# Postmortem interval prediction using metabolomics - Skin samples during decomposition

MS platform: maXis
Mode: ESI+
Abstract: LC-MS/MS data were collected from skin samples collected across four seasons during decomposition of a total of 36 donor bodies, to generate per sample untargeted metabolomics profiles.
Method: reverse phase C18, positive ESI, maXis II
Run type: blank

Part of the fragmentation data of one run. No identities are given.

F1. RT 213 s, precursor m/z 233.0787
{"data": {"97.0983": 28, "196.9587": 91, "209.0535": 86, "214.9979": 100, "217.1087": 61, "229.9084": 72}}

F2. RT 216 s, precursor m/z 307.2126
{"data": {"121.0136": 84, "137.9994": 88, "153.0050": 73, "171.0090": 55, "179.9977": 36, "185.1173": 100, "188.0379": 48, "199.0125": 47, "199.1689": 43, "221.0877": 67, "223.1189": 68, "239.1080": 48, "239.1306": 76, "267.0697": 69, "273.2141": 83, "283.0092": 33, "283.2459": 23, "305.2239": 68}}

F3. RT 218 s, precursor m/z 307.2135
{"data": {"153.0076": 37, "170.9888": 45, "171.0095": 97, "178.0355": 43, "189.0325": 41, "223.1163": 100, "230.9913": 45, "239.1202": 68, "240.0762": 51, "240.1147": 55, "240.1544": 34, "255.0785": 52, "257.9875": 46, "281.1013": 35, "283.0251": 47, "285.1331": 52, "289.0353": 45, "305.2226": 37}}

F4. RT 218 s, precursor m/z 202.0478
{"data": {"81.0670": 9, "202.0470": 100}}

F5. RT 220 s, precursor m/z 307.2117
{"data": {"81.0576": 9, "121.0090": 9, "153.0065": 11, "171.0151": 17, "189.0166": 10, "195.0243": 12, "197.0218": 13, "205.0916": 10, "239.1145": 36, "249.2154": 9, "261.0603": 9, "263.1636": 14, "277.1391": 20, "277.8880": 11, "283.1364": 9, "305.1501": 14, "305.2562": 13, "307.2104": 100}}

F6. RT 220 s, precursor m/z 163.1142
{"data": {"105.0360": 100, "137.0620": 17, "145.1035": 18, "163.1156": 28}}

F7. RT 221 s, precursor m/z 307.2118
{"data": {"153.0023": 13, "171.0123": 51, "172.0067": 12, "180.9553": 18, "184.9815": 15, "194.0098": 11, "223.0877": 13, "223.1287": 12, "239.1019": 11, "240.1138": 4, "247.2859": 6, "265.0919": 14, "283.0122": 10, "287.0482": 12, "289.2667": 9, "305.1349": 11, "307.2100": 100}}

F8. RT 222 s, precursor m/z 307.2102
{"data": {"121.0011": 56, "171.0175": 100, "172.0081": 14, "172.9984": 43, "179.9345": 19, "183.1396": 49, "195.0958": 55, "206.0955": 80, "223.0669": 58, "223.1192": 53, "239.1008": 52, "283.0636": 40}}

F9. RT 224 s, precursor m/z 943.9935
{"data": {"244.1427": 6, "273.1546": 8, "295.1018": 7, "337.0858": 8, "337.1108": 6, "354.9026": 9, "365.1313": 11, "461.8170": 7, "623.3353": 7, "646.9698": 9, "650.7478": 7, "677.8351": 9, "729.3882": 5, "733.0229": 5, "794.9412": 8, "902.9468": 8, "922.3233": 6, "943.9984": 100}}

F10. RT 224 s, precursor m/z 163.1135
{"data": {"104.9989": 27, "105.0370": 100, "106.0207": 30, "146.0360": 30, "163.1120": 81}}

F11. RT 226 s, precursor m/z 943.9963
{"data": {"256.8208": 4, "268.1714": 10, "285.1492": 7, "338.1004": 4, "340.2137": 11, "347.0837": 6, "369.1200": 3, "413.9548": 7, "468.8728": 6, "557.2643": 5, "662.6683": 6, "663.3637": 4, "671.1235": 5, "677.9104": 5, "719.3026": 7, "745.4097": 3, "765.2751": 4, "943.9952": 100}}

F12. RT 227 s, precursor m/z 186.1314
{"data": {"99.0651": 3, "127.0751": 4, "127.0939": 7, "145.1015": 11, "163.0735": 5, "163.1152": 100, "164.1181": 10, "167.1045": 3, "181.0628": 3, "181.0982": 7, "181.1254": 22, "186.1301": 84}}

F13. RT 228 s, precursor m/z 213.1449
{"data": {"105.0296": 22, "160.9945": 11, "196.0796": 17, "213.1463": 100}}

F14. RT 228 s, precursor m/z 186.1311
{"data": {"99.0618": 4, "125.0632": 3, "127.0909": 5, "145.1056": 8, "161.0991": 3, "163.1152": 100, "164.1166": 6, "181.1262": 22, "182.1261": 6, "186.1313": 78}}

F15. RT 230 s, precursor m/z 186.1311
{"data": {"127.0920": 6, "145.0845": 4, "145.1050": 16, "163.0645": 7, "163.1153": 100, "164.1182": 12, "181.1259": 34, "182.1282": 5, "186.1314": 78}}

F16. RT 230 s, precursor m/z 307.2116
{"data": {"107.0852": 13, "120.9877": 13, "122.0117": 11, "136.9867": 14, "137.0111": 17, "139.0166": 14, "171.0171": 65, "172.0041": 14, "197.9520": 10, "223.1129": 13, "235.0368": 10, "239.1096": 35, "240.1203": 11, "283.1563": 21, "288.2035": 11, "289.0684": 11, "291.1552": 13, "307.2081": 100}}

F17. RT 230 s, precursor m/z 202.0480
{"data": {"87.0334": 10, "116.0032": 8, "143.0734": 6, "170.9975": 8, "183.1743": 7, "187.1521": 7, "202.0487": 100}}

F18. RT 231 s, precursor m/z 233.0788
{"data": {"83.0172": 8, "105.0333": 8, "121.0984": 6, "173.0536": 9, "175.1459": 9, "179.0535": 8, "196.9898": 6, "215.0308": 8, "216.0327": 8, "233.0825": 100}}

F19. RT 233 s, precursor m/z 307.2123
{"data": {"121.0073": 6, "153.0057": 21, "154.9918": 7, "170.9940": 8, "171.0127": 13, "196.1264": 7, "217.1504": 6, "220.0600": 7, "223.0264": 5, "223.1120": 7, "227.1055": 4, "230.1582": 5, "239.1101": 8, "240.1110": 4, "288.0149": 4, "289.0811": 6, "305.2484": 6, "307.2095": 100}}

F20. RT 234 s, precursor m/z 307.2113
{"data": {"107.0711": 7, "121.0100": 7, "171.0053": 11, "181.0271": 6, "188.1515": 8, "189.1692": 6, "210.0169": 6, "223.1048": 17, "224.1200": 6, "239.1110": 8, "240.0876": 8, "248.2343": 12, "263.9577": 7, "282.0099": 6, "283.0306": 6, "289.2045": 6, "305.2380": 18, "307.2135": 100}}

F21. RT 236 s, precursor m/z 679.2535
{"data": {"337.1068": 60, "338.0981": 14, "365.0345": 4, "365.1354": 100, "366.1405": 30, "367.1414": 5}}

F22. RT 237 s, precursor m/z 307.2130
{"data": {"83.0211": 11, "137.0083": 19, "152.1122": 16, "153.0059": 12, "162.0211": 7, "164.1203": 12, "170.9911": 12, "172.9995": 20, "173.0244": 12, "205.1086": 13, "207.1412": 12, "223.1172": 23, "239.1162": 31, "241.0425": 11, "270.8069": 8, "278.9832": 9, "305.1397": 9, "307.2127": 100}}

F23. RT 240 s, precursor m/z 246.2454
{"data": {"131.1280": 4, "150.0492": 5, "203.0328": 11, "221.0079": 5, "228.2298": 3, "229.1365": 4, "246.2437": 100}}

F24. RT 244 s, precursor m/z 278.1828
{"data": {"91.0537": 44, "97.0872": 18, "105.0139": 19, "105.0752": 38, "117.0743": 20, "129.0737": 23, "179.0872": 100, "192.0857": 16, "203.0987": 20, "205.1067": 23, "216.0622": 15, "218.1127": 20, "233.0643": 41, "233.1281": 62, "234.1326": 40, "235.1181": 22, "240.9822": 33, "257.0915": 21}}

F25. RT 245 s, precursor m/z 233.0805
{"data": {"91.0536": 18, "105.0349": 13, "118.0720": 14, "149.9662": 4, "191.0864": 6, "197.0123": 4, "197.0658": 14, "199.1294": 17, "209.0986": 15, "210.8632": 12, "218.1127": 15, "233.0827": 100}}

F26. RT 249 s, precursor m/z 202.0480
{"data": {"95.0786": 18, "161.9990": 15, "183.0697": 11, "202.0476": 100}}

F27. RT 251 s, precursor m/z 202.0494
{"data": {"174.0560": 22, "178.9821": 16, "182.0397": 20, "191.0089": 3, "202.0529": 100}}

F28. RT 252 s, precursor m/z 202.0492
{"data": {"95.0112": 22, "159.9498": 25, "165.1168": 14, "180.0230": 17, "202.0472": 100}}

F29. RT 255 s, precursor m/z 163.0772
{"data": {"105.0185": 56, "105.0342": 100, "144.9543": 17}}

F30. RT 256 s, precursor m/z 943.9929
{"data": {"203.0641": 15, "337.1201": 18, "378.9009": 9, "381.0240": 10, "508.9265": 9, "549.2689": 14, "610.0870": 13, "628.0942": 7, "862.9371": 11, "943.9791": 100}}
